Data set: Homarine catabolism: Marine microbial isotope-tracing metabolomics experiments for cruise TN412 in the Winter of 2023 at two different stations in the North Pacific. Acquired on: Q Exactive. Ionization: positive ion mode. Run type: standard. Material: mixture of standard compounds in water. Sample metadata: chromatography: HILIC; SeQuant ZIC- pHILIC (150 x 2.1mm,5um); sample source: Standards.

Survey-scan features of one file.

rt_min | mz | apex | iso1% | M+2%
12.63 | 77.039 | 4.4e4 | - | -
12.63 | 258.040 | 4.4e4 | - | -
12.63 | 228.232 | 3.7e4 | - | -
12.63 | 332.994 | 2.3e4 | - | -
12.63 | 341.104 | 2.2e4 | - | -
12.63 | 315.017 | 2.2e4 | - | -
12.64 | 261.024 | 3.2e4 | - | -
12.64 | 202.000 | 3.0e4 | - | -
12.64 | 111.117 | 3.0e4 | - | -
12.64 | 165.064 | 2.5e4 | - | -
12.64 | 97.076 | 2.3e4 | - | -
12.66 | 168.044 | 5.4e4 | - | -
12.66 | 123.011 | 4.4e4 | - | -
12.66 | 117.102 | 2.8e4 | - | -
12.66 | 162.020 | 2.8e4 | - | -
12.66 | 101.028 | 2.4e4 | - | -
12.66 | 195.123 | 2.3e4 | - | -
12.67 | 243.016 | 3.3e4 | - | -
12.67 | 97.040 | 2.5e4 | - | -
12.67 | 383.399 | 2.1e4 | - | -
12.69 | 302.050 | 4.1e4 | - | -
12.69 | 241.004 | 3.4e4 | - | -
12.69 | 305.014 | 2.7e4 | - | -
12.69 | 354.978 | 2.3e4 | - | -
12.71 | 242.020 | 4.4e4 | - | -
12.71 | 248.170 | 3.4e4 | - | -
12.72 | 221.044 | 4.5e4 | - | -
12.72 | 256.166 | 2.2e4 | - | -
12.74 | 96.045 | 3.4e4 | - | -
12.74 | 370.991 | 2.2e4 | - | -
12.75 | 240.998 | 2.8e4 | - | -
12.75 | 83.039 | 2.5e4 | - | -
12.75 | 96.056 | 2.5e4 | - | -
12.75 | 257.267 | 2.4e4 | - | -
12.75 | 438.998 | 2.2e4 | - | -
12.77 | 352.980 | 3.9e4 | - | -
12.78 | 500.949 | 2.9e4 | - | -
12.78 | 649.883 | 2.7e4 | - | -
12.78 | 98.978 | 2.5e4 | - | -
12.78 | 155.107 | 2.2e4 | - | -
